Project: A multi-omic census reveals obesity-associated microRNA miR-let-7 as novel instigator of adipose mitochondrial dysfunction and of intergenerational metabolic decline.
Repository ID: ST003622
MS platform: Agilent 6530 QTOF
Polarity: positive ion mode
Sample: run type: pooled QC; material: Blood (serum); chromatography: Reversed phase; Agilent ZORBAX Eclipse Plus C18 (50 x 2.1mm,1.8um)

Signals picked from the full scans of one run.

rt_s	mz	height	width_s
330	258.134	3.9e3	2
330	202.143	3.4e3	2
330	527.218	7.1e2	3
331	263.089	3.6e3	1
331	205.085	2.2e3	2
331	241.107	1.7e3	1
331	190.087	1.8e3	2
332	355.136	2.1e3	1
332	185.055	9.2e2	2
332	105.045	7.8e2	4
332	93.070	6.9e2	6
333	623.246	3.7e3	1
333	221.084	3.6e3	2
333	285.133	1.3e3	2
333	131.084	7.6e2	1
334	667.271	1.2e3	1
334	203.072	9.5e2	2
334	227.134	7.3e2	1
334	943.988	6.8e2	10
335	351.140	4.1e3	3
336	227.129	8.1e2	5
336	390.212	4.1e3	2
336	395.166	3.6e3	3
336	300.290	1.1e3	2
336	417.147	9.3e2	2
337	573.267	3.7e3	2
337	535.310	2.1e3	2
337	439.191	2.1e3	2
337	617.292	9.0e2	2
337	294.138	7.8e2	7
337	316.188	7.5e2	5
337	358.127	3.4e3	2
337	601.319	3.2e3	2
337	90.509	7.5e2	2
338	483.214	1.6e3	3
338	478.266	2.7e3	2
338	227.180	1.0e3	2
338	367.173	1.3e3	4
338	338.169	9.6e2	5
338	217.091	8.3e2	2
338	571.254	7.9e2	4
338	252.126	7.4e2	2
339	235.098	2.2e3	2
339	522.290	1.5e3	2
339	527.235	1.1e3	2
339	407.174	1.1e3	3
339	143.034	1.7e3	42
339	315.182	1.6e3	5
339	295.188	7.5e2	2
340	191.104	2.8e3	2
340	169.122	2.2e3	2
340	202.143	1.6e3	2
340	367.180	1.2e3	4
340	130.051	1.1e3	2
340	109.101	7.8e2	2
340	249.110	1.3e3	8
340	106.085	7.0e2	4
341	209.083	1.0e3	2
341	277.141	8.2e2	8
341	149.024	1.4e3	2
341	314.306	1.4e3	2
341	333.207	1.2e3	4
342	81.520	6.8e2	10
342	337.162	2.0e3	2
342	355.263	7.7e2	2
343	277.146	8.4e2	5
343	230.248	3.3e3	2
343	441.292	7.6e2	2
343	224.129	1.1e3	1
343	147.078	1.0e3	3
343	121.173	9.5e2	1
343	151.111	9.0e2	6
344	290.269	3.7e3	2
344	512.334	1.9e3	3
344	419.312	1.2e3	4
344	534.315	1.2e3	3
345	249.108	6.8e2	2
345	393.153	1.2e3	2
346	140.068	2.1e3	47
346	388.195	7.8e2	2
346	136.054	7.6e2	5
346	337.166	1.4e3	2
346	432.224	1.1e3	2
346	315.182	7.1e2	2
346	373.271	6.8e2	2
347	320.185	2.6e3	4
347	156.042	6.9e2	5
347	141.958	2.8e3	41
347	136.049	1.1e3	7
347	321.189	1.0e3	3
348	89.507	1.4e3	28
348	524.367	1.2e3	6
348	288.285	7.7e2	3
349	276.159	1.7e3	1
349	200.236	1.6e3	3
349	441.293	1.1e3	6
349	213.150	8.5e2	2
350	223.170	1.0e3	3
350	227.130	8.1e2	5
350	274.270	7.3e2	8
350	101.076	1.4e3	17
350	223.167	1.2e3	3
350	337.164	8.0e2	3
350	97.969	7.4e2	9
350	182.984	2.2e3	26
350	136.051	7.9e2	4
351	125.986	1.9e3	17
351	420.312	7.8e2	3
351	100.156	7.2e2	6
351	272.259	2.2e3	2
351	381.194	1.1e3	2
351	327.098	9.1e2	2
352	214.253	2.1e3	2
352	391.285	1.8e3	2
352	249.108	9.3e2	5
352	373.272	1.3e3	2
352	121.172	9.8e2	5
352	130.159	7.6e2	8
353	240.231	1.3e3	2
353	320.187	1.2e3	2
353	230.249	3.0e3	1
353	381.244	2.0e3	3
354	471.177	8.2e2	3
354	515.145	8.0e2	2
354	337.169	7.1e2	3
355	227.127	8.7e2	3
355	467.165	7.3e2	5
355	352.224	3.0e3	2
355	684.162	8.4e2	3
355	288.185	7.2e2	5
356	136.049	1.1e3	9
356	376.228	8.9e2	4
356	353.226	7.2e2	5
357	98.984	8.1e2	4
357	274.196	1.4e3	3
357	199.171	1.1e3	1
357	130.159	8.8e2	8
358	274.143	3.1e3	3
358	227.130	7.2e2	3
358	575.143	1.1e3	4
358	537.189	9.7e2	4
358	515.203	1.7e3	4
359	213.144	1.3e3	2
359	182.984	1.3e3	5
359	240.159	1.0e3	2
359	339.177	1.8e3	2
359	121.170	1.1e3	2
359	302.139	1.6e3	3
359	492.285	1.5e3	2
359	299.186	9.7e2	2
359	271.157	8.6e2	3
360	223.097	1.4e3	2
360	583.263	1.2e3	3
360	149.023	9.3e2	3
360	368.207	9.3e2	6
361	365.158	3.4e3	2
361	223.989	8.3e2	20
361	619.168	1.7e3	3
361	581.215	1.3e3	3
362	271.157	1.2e3	2
362	318.299	1.0e3	2
362	261.142	7.8e2	2
362	263.129	3.0e3	2
363	293.078	1.2e3	2
363	293.136	9.9e2	3
363	266.151	7.7e2	5
363	620.285	1.2e3	2
363	625.246	1.2e3	4
363	625.237	1.6e3	3
363	118.086	1.3e3	29
364	274.143	1.6e3	1
364	663.195	1.5e3	4
364	500.372	8.1e2	2
364	233.116	1.0e3	2
364	664.310	8.6e2	4
365	378.241	3.2e3	2
365	272.254	1.7e3	3
365	420.314	1.3e3	5
365	90.508	7.7e2	4
365	691.247	3.8e3	3
366	301.077	1.8e3	2
366	279.099	1.8e3	2
366	342.372	2.1e3	2
366	223.170	9.1e2	6
366	222.170	3.8e3	2
366	270.316	2.4e3	2
366	243.100	1.1e3	2
366	669.264	1.1e3	4
366	300.290	8.7e2	4
367	155.107	4.0e3	2
367	109.100	1.7e3	2
367	713.287	7.5e2	3
367	269.210	6.9e2	6
367	708.338	6.8e2	2
367	735.268	9.6e2	4
368	373.273	3.6e3	2
368	195.173	2.6e3	2
368	426.322	2.3e3	3
368	355.262	1.9e3	2
368	420.316	1.8e3	4
368	177.163	1.8e3	2
368	259.132	8.8e2	1
368	136.051	8.0e2	11
368	366.239	7.1e2	3
369	233.152	2.1e3	2
369	524.371	1.5e3	38
369	239.160	1.0e3	2
369	247.130	1.4e3	3
369	156.039	7.8e2	3
370	342.373	2.8e3	2
370	247.135	1.3e3	4
370	219.137	1.1e3	3
370	136.049	9.8e2	4
370	525.369	7.2e2	6
370	158.962	8.8e2	39
370	125.986	9.7e2	10
371	276.164	1.7e3	2
371	255.160	4.1e3	2
371	272.184	1.5e3	2
372	182.979	1.2e3	7
372	457.274	8.9e2	10
373	121.139	2.1e3	61
373	118.085	1.4e3	6
373	409.223	1.4e3	5
373	106.085	8.9e2	6
373	136.051	8.2e2	3
373	276.158	1.6e3	3
373	495.206	8.6e2	6
374	121.171	1.1e3	5
374	342.373	4.3e3	2
375	482.209	7.2e2	4
375	261.149	2.9e3	3
375	188.071	2.0e3	2
375	487.169	1.2e3	3
375	106.088	9.8e2	7
376	480.235	1.0e3	6
376	353.230	7.7e2	2
376	136.049	8.4e2	6
376	479.226	2.3e3	7
376	158.963	7.6e2	13
377	197.152	8.4e2	2
377	330.336	1.2e3	3
377	391.210	1.0e3	2
377	130.160	8.3e2	4
377	294.171	7.7e2	6
377	114.067	1.9e3	56
377	156.041	9.3e2	15
378	558.420	9.6e2	4
378	100.156	9.6e2	19
378	262.146	8.4e2	3
379	393.308	3.8e3	2
379	279.158	1.7e3	6
379	409.278	1.6e3	2
379	340.356	1.4e3	2
379	241.180	1.2e3	3
379	118.088	1.1e3	6
379	261.144	8.8e2	3
379	421.317	7.5e2	5
380	249.207	3.5e3	3
380	277.149	1.5e3	2
380	304.178	1.1e3	2
380	309.132	2.8e3	3
380	266.233	7.1e2	3
381	217.108	9.0e2	4
381	342.373	2.6e3	3
381	172.169	1.2e3	2
381	351.212	8.1e2	7
381	421.326	7.6e2	3
382	118.086	1.3e3	14
382	136.052	8.6e2	4
382	367.209	2.0e3	2
382	439.207	1.8e3	5
382	263.134	1.7e3	3
382	402.243	1.5e3	3
382	345.227	1.3e3	2
382	251.128	1.3e3	1
382	100.157	1.0e3	9
382	327.215	8.6e2	2
382	264.272	7.3e2	2
383	418.279	8.5e2	5
383	403.239	7.8e2	3
384	402.358	3.7e3	2
384	439.214	2.0e3	5
384	487.171	1.3e3	5
384	262.154	9.4e2	2
384	178.125	8.4e2	3
384	222.185	1.6e3	3
384	269.176	1.3e3	9
384	482.218	7.8e2	4
384	333.195	6.9e2	3
385	90.508	8.6e2	11
385	503.148	7.9e2	5
385	178.122	7.0e2	16
385	137.132	1.2e3	3
385	493.238	8.8e2	5
385	81.070	7.7e2	3
385	332.330	3.9e3	2
385	452.201	1.6e3	2
385	227.197	1.2e3	4
385	223.989	9.8e2	15
386	473.133	2.6e3	2
386	526.393	8.8e2	3
386	457.266	2.1e3	4
386	136.053	6.9e2	4
386	438.338	8.4e2	3
387	482.368	1.0e3	4
387	243.138	8.8e2	5
387	221.153	7.3e2	2
387	425.155	3.2e3	2
387	923.013	2.4e3	98
387	468.309	1.9e3	2
387	394.310	1.0e3	3
387	388.203	8.8e2	2
387	490.293	7.7e2	2
387	387.195	4.0e3	2
387	337.240	8.6e2	2
387	147.984	7.4e2	6
388	217.122	3.9e3	2
388	140.067	1.5e3	5
388	279.098	1.1e3	1
388	255.197	8.0e2	2
388	443.292	7.2e2	3
388	156.044	8.3e2	4
388	362.335	7.9e2	2
389	382.271	2.3e3	3
389	335.216	9.5e2	8
390	158.963	7.3e2	8
390	859.605	1.0e3	13
390	404.252	6.9e2	3
390	136.049	7.4e2	4
391	333.204	7.5e2	7
391	351.215	7.5e2	5
391	494.330	7.4e2	3
391	512.335	9.1e2	3
391	518.319	8.8e2	2
391	136.055	7.7e2	2
391	358.368	6.8e2	2
392	332.328	8.3e2	6
392	145.114	7.6e2	2
392	217.113	6.9e2	2
392	295.194	1.8e3	2
392	342.371	8.5e2	4
392	335.212	7.4e2	4
393	481.236	1.5e3	4
393	423.204	1.2e3	1
393	507.259	1.0e3	5
393	217.109	9.2e2	9
393	195.172	7.6e2	3
393	508.263	7.3e2	3
393	360.338	2.8e3	5
393	340.362	1.2e3	9
393	508.270	9.9e2	3
393	300.216	9.9e2	2
393	305.173	3.0e3	2
393	267.166	8.3e2	2
394	283.189	1.5e3	2
394	487.172	1.1e3	3
394	122.093	1.0e3	2
394	559.223	8.4e2	2
394	471.173	1.7e3	2
394	121.173	1.2e3	2
394	309.133	8.5e2	7
394	457.161	8.3e2	8
394	173.082	8.2e2	2
394	147.982	7.8e2	8
395	114.069	1.4e3	5
395	90.509	7.4e2	3
395	411.247	7.0e2	4
395	360.352	1.2e3	3
395	210.192	8.6e2	1
395	351.211	7.7e2	3
395	172.095	7.1e2	9
396	293.174	1.3e3	9
396	516.307	1.8e3	4
396	275.162	1.1e3	4
396	458.270	7.6e2	4
396	434.335	7.0e2	3
397	275.167	1.1e3	2
397	487.178	7.4e2	2
397	307.187	9.0e2	2
397	261.139	8.7e2	3
397	331.217	8.0e2	6
397	328.383	7.8e2	2
397	806.465	7.4e2	4
397	209.190	3.7e3	4
398	312.361	1.1e3	3
398	329.226	1.1e3	3
399	395.257	1.1e3	12
399	393.239	9.3e2	7
399	223.986	7.7e2	9
399	226.954	6.8e2	4
399	158.964	7.5e2	10
400	127.147	1.5e3	8
400	219.138	1.3e3	2
400	443.305	1.1e3	5
400	158.153	1.0e3	10
400	526.293	7.9e2	2
400	357.229	9.2e2	3
400	353.337	8.1e2	5
401	544.341	1.6e3	2
